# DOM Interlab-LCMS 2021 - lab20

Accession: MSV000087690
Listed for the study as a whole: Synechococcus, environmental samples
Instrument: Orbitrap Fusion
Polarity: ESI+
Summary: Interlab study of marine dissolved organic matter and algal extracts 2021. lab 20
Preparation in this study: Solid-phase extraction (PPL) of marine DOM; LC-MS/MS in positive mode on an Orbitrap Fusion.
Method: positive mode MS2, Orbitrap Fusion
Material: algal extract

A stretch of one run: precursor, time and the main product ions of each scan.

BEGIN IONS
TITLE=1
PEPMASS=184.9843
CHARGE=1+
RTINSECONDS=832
120.9639 3
125.9712 3
125.9852 2
139.9867 100
140.9945 94
141.9976 3
143.9577 3
143.9796 38
156.9891 2
161.9682 5
167.0114 2
181.0129 4
182.0207 5
184.9839 22
END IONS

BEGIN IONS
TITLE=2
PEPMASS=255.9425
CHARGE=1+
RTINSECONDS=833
125.9848 13
132.9015 100
143.9954 8
148.0113 7
148.0176 8
148.0242 19
148.0308 26
148.0381 31
148.0446 19
148.0515 13
148.0573 8
150.9118 10
158.9264 83
167.0113 8
173.9274 22
176.9367 73
183.9360 7
186.9210 19
191.9378 8
194.9468 14
199.9524 43
204.9092 22
204.9314 37
214.9158 17
214.9531 11
222.2135 7
222.9416 15
227.9250 23
227.9468 43
228.1361 13
232.9045 7
232.9258 62
240.9794 11
245.9572 11
250.9363 20
255.9416 88
END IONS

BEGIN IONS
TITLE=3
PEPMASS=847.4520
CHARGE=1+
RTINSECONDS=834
148.0159 2
148.0220 2
148.0286 4
148.0354 6
148.0422 3
148.0486 3
148.0548 2
182.9942 2
201.0043 2
264.9659 5
282.9770 13
291.1604 3
295.1909 2
300.9872 4
305.9938 6
309.1698 3
309.2391 3
313.2014 4
313.2711 17
324.0015 2
325.1643 2
327.7450 2
341.0168 3
573.1997 13
577.2310 45
577.2855 2
579.2325 3
591.2096 9
595.2453 2
603.4572 5
618.2563 8
626.3663 2
704.5768 2
829.4394 38
829.5322 2
847.4478 100
END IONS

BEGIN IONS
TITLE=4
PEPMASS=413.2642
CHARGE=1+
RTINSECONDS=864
142.8908 3
148.0159 3
148.0219 5
148.0276 6
148.0333 11
148.0397 7
148.0454 6
148.0512 5
148.0953 2
162.1358 2
171.0032 3
189.0139 4
212.9045 3
214.7845 3
220.2479 3
226.0057 3
255.2951 3
257.2536 3
258.0298 3
262.9334 3
281.2036 3
288.1613 3
301.1387 15
308.0967 3
316.7028 3
343.7800 3
353.6652 3
359.8773 3
396.4814 3
413.2626 100
END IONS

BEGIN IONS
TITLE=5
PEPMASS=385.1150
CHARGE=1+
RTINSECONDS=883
141.0208 4
148.0169 3
148.0273 6
148.0323 8
148.0385 6
148.0435 5
148.0486 5
159.0313 6
167.0002 4
185.0105 33
203.0208 100
221.0313 25
224.0758 3
226.0367 4
243.1262 3
278.1696 3
314.1880 4
374.9512 3
385.1136 79
END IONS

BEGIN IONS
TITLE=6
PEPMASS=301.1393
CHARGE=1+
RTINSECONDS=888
156.9931 7
175.0031 7
208.8810 11
208.9251 5
217.7682 5
218.9928 8
226.8914 7
229.2734 6
236.8755 12
254.8840 12
257.0448 13
259.1958 6
276.1350 6
281.0822 3
301.1385 100
END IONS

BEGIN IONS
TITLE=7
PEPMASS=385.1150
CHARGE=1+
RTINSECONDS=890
141.0210 5
146.9923 2
148.0131 3
148.0182 4
148.0234 6
148.0288 4
148.0342 13
148.0403 5
148.0452 5
148.0505 4
148.0559 4
167.0000 6
185.0104 42
203.0208 100
209.2122 4
221.0315 29
257.0669 4
310.8525 3
314.1872 3
385.1140 92
END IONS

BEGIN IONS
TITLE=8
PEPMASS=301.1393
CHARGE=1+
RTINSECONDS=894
156.9933 10
168.1160 7
175.0039 17
202.9984 8
208.8814 7
218.9929 9
226.8916 12
254.8853 17
257.0448 14
301.1389 100
END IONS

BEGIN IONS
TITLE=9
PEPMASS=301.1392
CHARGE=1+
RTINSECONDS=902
156.9931 10
175.0038 7
180.0807 4
180.2332 5
182.0796 7
186.7920 6
187.9577 5
193.9667 5
201.1106 7
208.8813 7
218.9930 11
226.8922 9
236.8753 9
244.9203 10
257.0446 9
283.2032 8
285.2595 7
301.1385 100
END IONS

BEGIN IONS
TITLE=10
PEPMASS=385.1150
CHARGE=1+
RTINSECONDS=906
148.0225 6
148.0279 5
148.0332 11
148.0392 5
148.0443 6
148.0496 5
159.0317 4
167.0002 4
174.0077 3
185.0105 36
203.0208 100
208.1639 3
221.0310 24
226.0370 6
226.2383 3
250.9159 3
285.0608 4
306.1550 4
314.1874 4
348.9665 4
385.1136 80
END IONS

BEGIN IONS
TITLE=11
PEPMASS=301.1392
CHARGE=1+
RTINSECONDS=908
128.8345 3
129.9854 3
164.0869 3
185.0101 6
213.0901 6
223.2458 6
226.8912 10
226.9775 6
236.8752 9
245.0756 7
268.0200 6
301.1386 100
END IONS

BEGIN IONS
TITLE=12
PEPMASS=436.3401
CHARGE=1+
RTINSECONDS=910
133.8496 3
147.8562 3
148.0196 6
148.0249 7
148.0358 19
148.0410 9
148.0467 10
148.0516 3
149.0220 100
167.0324 22
175.0518 5
202.8400 4
251.9445 6
259.1114 6
265.7996 5
280.7146 5
302.9111 5
305.8744 6
348.3617 5
352.0791 4
END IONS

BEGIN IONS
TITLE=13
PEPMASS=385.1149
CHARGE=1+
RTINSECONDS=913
141.0212 4
148.0208 4
148.0262 6
148.0313 7
148.0374 9
148.0425 7
148.0479 4
148.0533 4
166.9997 3
185.0103 36
198.9496 3
203.0208 100
212.9751 4
221.0309 23
245.2713 3
257.0678 9
267.7649 3
288.3400 3
314.1881 4
328.9123 3
332.2229 4
333.3358 3
365.3847 3
385.1139 66
END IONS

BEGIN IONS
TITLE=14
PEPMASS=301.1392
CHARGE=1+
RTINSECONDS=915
121.0829 3
122.8401 3
124.0325 3
127.9527 3
170.0542 3
175.0027 6
224.2749 3
225.8211 3
228.2646 6
229.2137 6
233.9022 6
236.8767 8
236.9192 6
244.9201 13
254.8859 11
259.9379 7
301.1389 100
END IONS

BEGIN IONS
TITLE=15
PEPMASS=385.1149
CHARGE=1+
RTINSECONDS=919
141.0208 7
142.8303 2
148.0179 3
148.0230 5
148.0284 6
148.0336 12
148.0394 6
148.0447 6
148.0501 6
159.0312 5
179.0057 4
185.0104 41
203.0208 100
221.0314 22
226.0375 5
266.1321 3
302.9435 3
304.7963 4
310.9814 3
314.1861 4
347.9869 4
350.9532 4
362.9429 4
385.1135 90
END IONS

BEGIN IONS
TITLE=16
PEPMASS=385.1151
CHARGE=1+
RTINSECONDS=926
141.0214 5
148.0222 7
148.0274 4
148.0327 11
148.0388 6
148.0439 7
148.0492 5
154.8058 2
159.0313 6
166.9999 7
185.0104 37
187.9927 4
203.0208 100
213.2522 4
214.0329 4
221.0313 27
226.0366 8
251.1740 3
257.0659 3
304.8531 4
325.2449 4
334.8716 4
362.8737 4
369.8073 4
385.1136 100
END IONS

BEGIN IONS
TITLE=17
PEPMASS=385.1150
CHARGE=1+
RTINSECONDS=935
133.1767 2
148.0156 4
148.0209 5
148.0260 6
148.0310 8
148.0371 12
148.0423 6
148.0573 4
159.0313 6
167.0000 4
175.9420 4
183.2136 4
185.0106 34
188.0844 2
190.1998 3
191.1783 4
203.0210 100
221.0312 26
226.0368 8
257.0676 6
266.8996 4
284.1914 4
285.0624 4
323.6710 4
323.6946 4
350.1180 4
351.7148 4
385.1139 90
END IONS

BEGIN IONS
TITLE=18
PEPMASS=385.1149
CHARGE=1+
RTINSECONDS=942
140.9392 3
141.0210 5
148.0195 4
148.0248 6
148.0354 14
148.0409 6
148.0461 7
148.0513 4
167.0000 4
185.0106 38
203.0209 100
219.1916 3
221.0312 26
333.9227 4
375.4406 5
385.1137 84
END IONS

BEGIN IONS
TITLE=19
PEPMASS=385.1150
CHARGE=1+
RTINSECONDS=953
134.0550 2
145.9224 2
148.0259 6
148.0310 6
148.0371 11
148.0422 5
148.0473 5
148.0525 3
159.0315 6
167.0008 4
185.0105 37
187.1060 3
203.0210 100
221.0312 27
276.2086 3
280.1566 4
312.9775 4
314.1878 4
318.0635 3
324.3615 3
327.7220 3
350.3178 3
374.7167 3
385.1138 75
END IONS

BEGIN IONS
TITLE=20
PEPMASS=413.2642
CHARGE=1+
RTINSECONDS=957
159.0965 3
171.0035 3
171.9800 3
184.1646 2
189.0141 6
198.2448 3
212.7891 3
220.9604 3
228.9079 3
237.0702 3
252.2551 3
262.8630 3
301.1386 18
328.8733 5
339.3131 4
356.1260 3
374.0300 4
402.7046 3
413.2629 100
END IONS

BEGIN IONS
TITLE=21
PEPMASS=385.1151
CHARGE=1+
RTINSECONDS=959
141.0210 5
148.0199 4
148.0252 6
148.0301 5
148.0360 13
148.0414 5
148.0465 6
148.0518 5
157.9998 3
159.0318 3
183.1839 3
185.0105 40
203.0210 100
221.0312 30
226.0368 5
253.2543 4
257.0673 5
267.3368 4
285.0624 4
286.7456 3
313.1987 3
331.0606 4
355.2635 3
362.6834 4
385.1137 75
END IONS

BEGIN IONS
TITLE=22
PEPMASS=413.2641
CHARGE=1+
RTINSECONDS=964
153.9158 1
171.0036 3
236.8144 3
251.9625 3
270.7984 3
301.1383 18
326.8211 2
328.8531 3
328.8727 3
353.2946 3
364.2693 3
371.8892 3
413.2626 100
END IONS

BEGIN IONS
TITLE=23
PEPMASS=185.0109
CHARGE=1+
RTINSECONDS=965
120.9799 97
121.0637 3
125.0584 5
125.0950 3
125.9852 80
131.9730 3
133.9485 2
135.9889 3
138.9901 11
139.0741 4
139.1107 4
139.9869 13
140.9947 13
143.9577 4
143.9956 100
159.0315 2
161.9682 17
162.0061 14
167.0114 12
179.9532 4
END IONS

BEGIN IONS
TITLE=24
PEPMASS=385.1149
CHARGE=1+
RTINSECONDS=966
141.0208 4
141.1833 2
148.0256 7
148.0306 5
148.0367 12
148.0418 5
148.0468 5
148.0522 5
159.0312 4
185.0104 41
203.0209 100
219.2226 4
221.0313 32
225.9838 4
226.0363 4
252.0323 4
252.0480 4
257.0666 6
290.0394 4
314.1880 7
336.1058 4
336.9452 3
359.9841 4
381.4024 4
385.1137 94
END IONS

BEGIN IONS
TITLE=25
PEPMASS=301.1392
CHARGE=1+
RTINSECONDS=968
127.1184 3
152.1683 3
153.1438 3
157.1251 4
181.1567 5
184.9878 7
203.0207 8
244.9202 8
264.2637 5
301.1389 100
END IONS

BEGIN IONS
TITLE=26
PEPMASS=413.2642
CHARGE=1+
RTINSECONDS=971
134.1739 2
146.0206 2
164.0548 3
201.1627 3
202.8500 3
248.2605 3
253.8796 3
255.7771 3
301.1380 16
363.3517 3
371.2254 2
379.3878 3
413.2630 100
END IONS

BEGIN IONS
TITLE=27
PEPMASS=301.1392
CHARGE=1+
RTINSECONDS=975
124.8441 2
148.0997 3
156.9924 3
226.8913 6
236.8757 11
244.9210 8
259.1506 6
269.1978 5
280.2001 6
294.8964 7
301.1388 100
END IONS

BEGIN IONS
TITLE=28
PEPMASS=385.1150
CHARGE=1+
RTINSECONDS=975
141.0207 4
159.0316 5
185.0103 35
195.2453 3
203.0209 100
221.0315 27
226.0369 5
239.0557 4
285.0618 4
302.0829 4
332.1752 3
385.1138 77
END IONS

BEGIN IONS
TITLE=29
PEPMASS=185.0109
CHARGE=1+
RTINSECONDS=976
120.9798 76
121.0638 3
125.0585 4
125.9852 74
131.9729 4
133.9715 3
135.9892 3
138.9901 13
139.0743 4
139.9869 12
140.9945 10
141.0212 2
143.9573 3
143.9956 100
153.0172 2
161.9679 13
162.0058 14
167.0112 9
END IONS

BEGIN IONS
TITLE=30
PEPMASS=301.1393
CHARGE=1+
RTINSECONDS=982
144.9303 7
148.0161 8
148.0214 9
148.0266 11
148.0315 15
148.0376 19
148.0428 12
148.0480 10
156.9929 14
197.8848 6
236.8764 11
236.9180 9
244.9215 10
257.0443 12
272.9210 8
301.1388 100
END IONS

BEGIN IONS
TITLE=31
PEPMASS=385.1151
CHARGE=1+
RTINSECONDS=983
138.9496 2
141.0210 5
159.0313 4
167.0001 5
185.0105 35
203.0209 100
221.0314 25
226.0370 6
241.8724 4
257.0669 6
259.9525 5
261.1087 4
272.0379 4
281.3252 4
301.1832 4
317.3563 4
340.7901 3
349.3059 4
351.1450 4
385.1139 94
END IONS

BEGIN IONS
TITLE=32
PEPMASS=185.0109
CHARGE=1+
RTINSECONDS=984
120.9799 13
121.1000 3
125.0585 4
125.9852 100
138.9901 3
139.0743 5
139.1105 3
139.9867 18
140.0702 3
140.9946 12
143.9575 4
143.9956 93
146.9951 3
161.9681 19
162.0060 13
167.0115 15
END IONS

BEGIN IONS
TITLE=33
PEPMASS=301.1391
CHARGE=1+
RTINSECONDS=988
165.0783 7
175.0039 4
203.0217 7
236.8751 8
236.9182 7
247.2217 6
256.2826 8
301.1386 100
END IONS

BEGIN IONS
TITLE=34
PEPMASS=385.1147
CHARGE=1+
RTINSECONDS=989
141.0211 2
159.0313 5
162.1898 4
166.9997 6
185.0105 36
203.0208 100
221.0314 29
226.0369 7
245.2695 4
314.1881 5
319.3310 3
332.2208 4
333.0582 4
335.4035 4
343.2901 4
365.8869 4
370.2522 2
381.8313 4
385.1134 86
END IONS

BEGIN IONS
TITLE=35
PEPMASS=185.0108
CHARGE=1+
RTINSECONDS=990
120.9798 13
121.0637 4
121.1001 3
125.0585 5
125.0947 3
125.9852 98
131.9729 3
138.9899 5
139.0737 3
139.9864 15
140.9945 20
143.9576 6
143.9955 100
161.9436 3
161.9681 18
162.0058 8
162.0134 2
163.9683 2
167.0112 14
END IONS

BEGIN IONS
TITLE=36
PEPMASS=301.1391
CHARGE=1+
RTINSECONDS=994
172.8429 6
184.8898 3
192.9135 4
203.0204 10
218.9923 6
224.0985 5
270.1392 6
301.1387 100
END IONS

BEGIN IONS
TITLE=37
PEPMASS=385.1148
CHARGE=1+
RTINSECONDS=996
141.0209 4
150.1534 2
159.0317 4
167.0002 3
185.0105 36
192.2236 4
203.0208 100
221.0313 23
257.0672 5
258.8140 3
268.0889 3
286.9651 4
294.9431 4
339.8231 4
385.1137 90
END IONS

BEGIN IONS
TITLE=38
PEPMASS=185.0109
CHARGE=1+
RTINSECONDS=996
120.9798 15
121.0634 3
121.0999 3
125.0586 5
125.9852 96
138.9900 3
139.0740 5
139.9867 16
140.9943 10
143.9573 5
143.9956 100
159.0317 3
161.9435 3
161.9679 17
162.0059 16
167.0114 13
176.0859 3
END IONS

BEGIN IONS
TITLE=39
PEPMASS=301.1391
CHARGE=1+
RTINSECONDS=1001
154.0309 4
203.0213 10
206.2121 6
208.1979 7
218.0573 6
236.9188 10
244.9206 9
266.9869 5
269.0117 5
274.3303 7
301.1385 100
END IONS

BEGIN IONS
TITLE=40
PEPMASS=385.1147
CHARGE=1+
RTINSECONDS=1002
136.0337 2
141.0209 5
148.0187 4
148.0238 4
148.0288 5
148.0340 13
148.0398 6
148.0446 7
148.0500 4
159.0314 2
167.0002 5
185.0103 39
203.0209 100
213.7687 4
215.0328 4
221.0315 28
232.1491 4
292.9005 4
298.9424 4
312.9493 4
336.1323 4
353.3247 3
364.6913 4
367.2198 4
368.9931 4
385.1140 85
END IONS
